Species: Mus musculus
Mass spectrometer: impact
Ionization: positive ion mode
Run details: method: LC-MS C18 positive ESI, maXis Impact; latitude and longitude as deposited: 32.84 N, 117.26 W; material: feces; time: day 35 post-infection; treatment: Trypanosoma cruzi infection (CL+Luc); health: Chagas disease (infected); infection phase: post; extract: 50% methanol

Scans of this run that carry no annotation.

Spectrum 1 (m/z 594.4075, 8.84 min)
117.095[10000]
175.136[6699]
313.204[5352]
349.187[5322]
389.250[9805]
447.290[8311]
476.299[4663]
505.335[6025]
563.378[7407]
591.387[7046]

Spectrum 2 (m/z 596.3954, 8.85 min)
117.096[1187]
175.135[649]
233.178[776]
389.250[1525]
447.293[1318]
505.333[1047]
563.375[559]
581.352[675]
593.700[593]
596.394[10000]

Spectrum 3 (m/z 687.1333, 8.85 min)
89.063[6372]
117.095[10000]
133.090[8838]
175.136[8115]
177.115[5605]
233.175[5918]
684.111[8037]
684.438[5415]
684.963[4961]
685.458[5352]

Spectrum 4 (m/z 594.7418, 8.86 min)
117.094[9570]
175.137[4468]
233.178[3784]
313.204[5151]
389.252[9863]
447.294[10000]
505.331[8413]
523.308[4307]
563.377[5347]
581.355[4885]

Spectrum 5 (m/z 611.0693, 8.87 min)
117.094[1049]
175.136[808]
331.212[613]
371.242[608]
389.252[917]
447.293[1175]
505.334[634]
563.381[546]
567.345[503]
611.070[10000]

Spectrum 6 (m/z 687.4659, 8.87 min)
89.063[3528]
117.095[10000]
133.089[7256]
175.136[6890]
233.175[4216]
447.293[4312]
629.422[6460]
685.210[4824]
685.413[4055]
685.458[4136]

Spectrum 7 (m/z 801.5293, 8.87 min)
99.085[338]
117.095[684]
175.137[574]
186.128[283]
233.180[388]
389.254[470]
447.298[443]
593.354[284]
651.394[302]
801.528[10000]

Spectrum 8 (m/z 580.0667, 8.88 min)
117.095[9834]
133.090[3987]
175.139[7075]
233.180[4907]
305.159[6523]
313.199[8262]
389.255[8179]
447.294[10000]
505.334[8569]
563.374[5703]

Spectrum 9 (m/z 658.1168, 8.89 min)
99.084[5376]
117.095[10000]
133.090[5410]
157.126[4624]
175.137[5806]
177.116[4624]
447.292[5034]
654.763[6953]
655.091[8433]
655.430[6978]

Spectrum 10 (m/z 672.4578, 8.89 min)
99.086[463]
115.080[499]
117.094[1105]
133.091[538]
175.139[526]
447.293[507]
669.451[1671]
669.952[1390]
670.458[10000]
670.703[544]

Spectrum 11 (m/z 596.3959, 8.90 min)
117.095[1309]
133.089[545]
175.135[799]
331.206[610]
349.185[614]
389.253[1500]
447.294[1298]
505.333[1263]
563.370[939]
596.394[10000]

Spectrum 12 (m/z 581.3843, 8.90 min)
87.047[583]
89.064[594]
117.095[752]
175.137[559]
299.143[1144]
313.201[638]
389.255[962]
447.293[1320]
505.339[1000]
581.384[10000]

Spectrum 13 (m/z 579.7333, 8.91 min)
87.049[3611]
117.095[10000]
175.137[9180]
233.178[3518]
313.198[3723]
389.254[7871]
447.296[8740]
505.342[6216]
563.384[3423]
577.355[5112]

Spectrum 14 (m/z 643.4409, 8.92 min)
117.095[4543]
133.091[6865]
175.137[5723]
177.116[3135]
233.178[3110]
389.251[3806]
447.294[4253]
640.088[4883]
640.416[10000]
640.752[5786]

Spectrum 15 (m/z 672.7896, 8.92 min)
117.095[1709]
175.136[1583]
177.116[1079]
233.176[867]
447.292[1046]
505.333[1062]
669.440[2072]
669.954[1058]
670.456[10000]
670.958[7451]

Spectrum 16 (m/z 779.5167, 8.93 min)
117.095[651]
157.125[310]
175.136[516]
186.128[382]
233.178[304]
389.252[529]
447.295[310]
505.334[314]
723.456[289]
779.515[10000]

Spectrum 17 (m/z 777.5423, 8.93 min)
115.078[6260]
117.095[10000]
157.108[4502]
157.126[5176]
175.137[8027]
233.178[7144]
389.251[4248]
447.294[7300]
505.331[4519]
665.410[4919]

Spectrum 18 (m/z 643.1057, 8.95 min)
89.063[4890]
117.095[10000]
133.090[7451]
157.127[4890]
175.136[7769]
389.249[6206]
447.291[8237]
505.333[7637]
640.084[8545]
640.417[8877]

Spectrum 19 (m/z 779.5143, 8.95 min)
115.080[540]
117.095[1046]
157.108[421]
157.126[603]
175.137[834]
233.178[528]
447.297[411]
505.334[525]
723.465[463]
779.518[10000]

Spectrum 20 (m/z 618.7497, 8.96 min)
115.080[770]
117.095[1066]
133.089[809]
175.136[836]
447.298[1331]
595.328[755]
615.407[6245]
615.741[10000]
616.073[5098]
616.408[2122]

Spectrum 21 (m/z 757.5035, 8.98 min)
117.095[878]
175.136[740]
186.128[412]
233.179[477]
389.252[577]
447.263[434]
447.295[602]
505.332[484]
737.483[509]
757.503[10000]

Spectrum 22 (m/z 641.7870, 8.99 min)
117.095[8960]
175.136[7422]
389.254[10000]
447.294[9038]
505.341[7710]
563.376[4490]
611.365[4639]
639.407[7383]
639.745[7622]
640.080[6797]

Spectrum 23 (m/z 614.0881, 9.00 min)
117.094[5308]
133.090[3359]
175.136[3152]
389.250[2979]
447.292[4158]
505.335[4353]
610.731[3469]
611.070[4146]
611.391[10000]
611.892[8311]

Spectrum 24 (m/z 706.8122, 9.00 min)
115.079[4346]
117.096[9740]
133.090[10000]
175.136[7029]
177.115[5345]
233.180[3995]
447.291[3616]
505.328[3820]
670.460[5272]
703.792[5125]

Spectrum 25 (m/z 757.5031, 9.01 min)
117.095[1321]
157.127[506]
175.137[936]
233.177[464]
389.249[630]
447.293[738]
505.337[521]
563.380[404]
737.494[506]
757.501[10000]

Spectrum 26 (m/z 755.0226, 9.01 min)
117.095[7061]
175.136[4829]
233.178[3389]
389.252[3665]
447.293[4685]
505.336[3589]
752.158[8066]
752.494[10000]
752.826[7432]
753.167[3230]

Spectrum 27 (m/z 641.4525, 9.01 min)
117.095[2117]
133.090[2139]
175.137[2739]
389.253[2446]
447.295[2876]
505.335[2009]
563.377[2333]
621.413[1813]
639.414[8389]
639.747[10000]

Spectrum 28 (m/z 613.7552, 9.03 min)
99.084[3352]
117.095[6699]
133.090[3462]
175.138[5391]
389.252[4636]
447.291[6704]
505.335[4814]
563.374[4692]
611.391[10000]
611.894[5400]

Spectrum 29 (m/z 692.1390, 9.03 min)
115.080[4390]
117.095[9902]
133.090[4880]
175.137[10000]
233.178[4514]
447.293[6216]
505.335[4299]
563.375[4197]
688.787[5239]
689.120[6680]

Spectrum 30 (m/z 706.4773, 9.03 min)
89.064[4150]
99.085[4023]
117.095[10000]
133.091[5835]
157.127[3062]
175.138[5215]
177.116[3101]
703.458[4761]
703.793[3745]
706.472[9771]

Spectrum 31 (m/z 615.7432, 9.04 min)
117.095[1226]
144.081[480]
175.135[652]
313.202[591]
389.251[1218]
447.294[1792]
505.330[901]
563.375[769]
581.351[403]
615.741[10000]

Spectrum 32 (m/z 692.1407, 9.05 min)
89.064[3875]
99.085[4634]
115.080[4521]
117.095[10000]
133.091[5576]
157.126[3542]
175.137[4705]
177.116[3496]
447.293[5728]
563.379[3379]

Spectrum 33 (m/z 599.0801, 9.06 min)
87.049[4207]
117.096[8311]
133.090[5068]
175.137[6211]
186.126[4524]
389.253[10000]
447.295[8457]
505.336[6587]
596.058[5830]
596.387[4512]

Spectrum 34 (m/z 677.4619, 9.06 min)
89.064[4526]
99.085[6694]
117.095[9829]
133.089[9087]
157.126[4385]
175.136[7285]
177.116[3972]
674.109[6152]
674.439[10000]
674.781[5776]

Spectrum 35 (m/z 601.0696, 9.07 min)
117.095[723]
133.090[503]
175.136[805]
371.242[461]
389.251[1305]
396.245[536]
447.294[1019]
505.336[1214]
563.382[604]
601.068[10000]

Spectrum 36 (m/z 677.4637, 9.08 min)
87.049[3750]
89.064[5166]
99.085[4268]
117.095[10000]
133.090[7271]
175.137[4714]
177.115[4475]
233.178[3958]
565.361[3472]
674.446[7197]

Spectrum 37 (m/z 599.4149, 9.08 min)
117.095[8330]
133.088[3752]
175.137[8291]
313.202[3059]
331.211[3472]
371.242[2957]
389.254[6440]
447.293[10000]
505.335[5352]
563.380[5586]

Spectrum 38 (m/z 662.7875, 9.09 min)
89.064[4421]
115.080[4224]
117.096[7559]
133.089[4946]
157.127[5054]
175.135[5942]
659.435[9277]
659.768[10000]
660.100[6836]
660.444[5171]

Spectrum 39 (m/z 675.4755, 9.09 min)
87.048[4024]
89.064[6850]
99.084[6640]
117.095[8740]
133.090[10000]
157.127[5969]
175.136[9039]
177.115[5252]
233.180[4459]
389.250[4013]

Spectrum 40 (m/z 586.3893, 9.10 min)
117.095[1025]
175.137[925]
301.158[4001]
302.161[881]
389.254[1152]
447.295[1051]
505.338[718]
563.378[701]
584.880[594]
586.390[10000]

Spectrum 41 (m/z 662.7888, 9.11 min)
89.063[3936]
117.094[10000]
133.090[6675]
175.137[6812]
177.115[3804]
389.254[3774]
419.264[3428]
659.437[5054]
659.766[7046]
660.098[6138]

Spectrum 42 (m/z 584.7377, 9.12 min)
117.095[6709]
151.089[4055]
175.136[6724]
301.157[9678]
377.213[4299]
389.253[10000]
447.294[7729]
505.333[7256]
563.371[4055]
582.372[8154]

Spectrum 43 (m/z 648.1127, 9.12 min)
117.095[5635]
133.091[2627]
157.126[2585]
175.137[4011]
389.249[2156]
419.263[2949]
644.756[5474]
645.091[10000]
645.423[5400]
645.759[2837]

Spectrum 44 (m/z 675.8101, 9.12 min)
117.095[10000]
175.136[5542]
389.255[6128]
447.297[5508]
505.335[5957]
563.378[5513]
621.417[4783]
673.441[7666]
673.768[7310]
674.108[6494]

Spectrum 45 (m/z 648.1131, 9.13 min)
99.084[4646]
117.095[10000]
133.090[5889]
175.136[6025]
389.253[4719]
447.296[5298]
505.336[5244]
644.757[5781]
645.094[8657]
645.417[4636]

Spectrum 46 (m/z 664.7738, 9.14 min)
115.079[1026]
117.096[1436]
133.089[924]
175.136[1091]
177.117[928]
389.254[1322]
447.295[1764]
505.336[1138]
563.376[874]
664.776[10000]

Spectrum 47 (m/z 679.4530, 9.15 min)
99.084[912]
117.095[2186]
133.090[1068]
175.136[1150]
389.254[1484]
447.295[1814]
505.337[1847]
563.376[1334]
677.411[1042]
679.450[10000]

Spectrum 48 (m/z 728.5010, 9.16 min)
117.096[652]
175.137[515]
233.178[335]
389.254[591]
447.295[717]
505.337[619]
563.378[519]
621.421[367]
679.459[369]
728.500[10000]

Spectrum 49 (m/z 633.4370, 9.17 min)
99.084[3865]
117.095[8267]
133.089[3857]
175.137[4087]
389.250[4319]
447.291[6895]
630.079[7612]
630.415[10000]
630.754[4458]
631.908[4961]

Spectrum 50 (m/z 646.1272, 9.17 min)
117.095[10000]
133.090[5760]
175.136[7491]
389.251[7426]
447.293[8924]
505.334[6274]
563.382[5506]
621.421[6317]
644.086[6252]
644.421[7550]

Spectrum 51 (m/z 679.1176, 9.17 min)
117.095[951]
175.137[753]
331.213[670]
389.250[837]
447.292[1278]
505.337[844]
563.381[1036]
621.414[715]
677.408[1003]
679.116[10000]

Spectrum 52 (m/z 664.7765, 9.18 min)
117.096[1027]
133.090[838]
157.127[795]
175.136[1222]
389.251[1450]
447.291[1707]
505.335[1338]
563.374[1055]
621.419[1093]
664.773[10000]

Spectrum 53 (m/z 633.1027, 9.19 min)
117.095[10000]
133.090[4065]
175.137[4761]
389.253[4507]
447.295[6758]
505.327[4458]
563.377[4153]
621.416[3333]
630.080[4873]
630.411[3201]

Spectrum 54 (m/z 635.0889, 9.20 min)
117.094[941]
133.091[679]
175.137[886]
389.252[1078]
447.295[1267]
505.332[1130]
563.369[620]
621.419[679]
632.406[638]
635.089[10000]

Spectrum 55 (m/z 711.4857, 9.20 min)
115.080[3955]
117.095[6631]
133.089[8398]
157.126[4170]
175.136[5801]
177.116[3733]
708.130[6841]
708.468[10000]
708.802[3887]
709.472[3750]

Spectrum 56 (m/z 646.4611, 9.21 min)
117.095[4136]
175.137[3804]
389.254[3481]
393.210[2717]
447.294[4351]
505.336[3193]
563.378[2761]
644.084[9595]
644.422[10000]
644.755[6841]

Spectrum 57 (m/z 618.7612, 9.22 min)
117.095[10000]
133.090[5723]
175.136[5688]
389.255[6680]
421.247[3594]
447.295[8896]
505.339[6660]
563.380[5630]
615.408[6406]
615.739[5679]

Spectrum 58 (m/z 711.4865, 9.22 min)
99.084[5151]
115.079[3528]
117.095[10000]
133.089[6455]
157.127[3196]
175.137[6929]
177.117[4224]
233.178[4448]
708.127[7305]
708.464[8599]

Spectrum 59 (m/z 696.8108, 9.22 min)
89.064[4094]
99.085[3413]
117.095[6758]
133.089[6548]
175.137[6812]
233.178[3123]
463.289[3538]
693.457[8481]
693.786[10000]
694.125[6040]

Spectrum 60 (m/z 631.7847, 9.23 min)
117.095[5088]
175.137[3284]
313.203[2489]
389.253[4119]
447.292[6421]
505.335[6538]
563.376[3376]
629.410[7778]
629.746[10000]
630.080[6792]
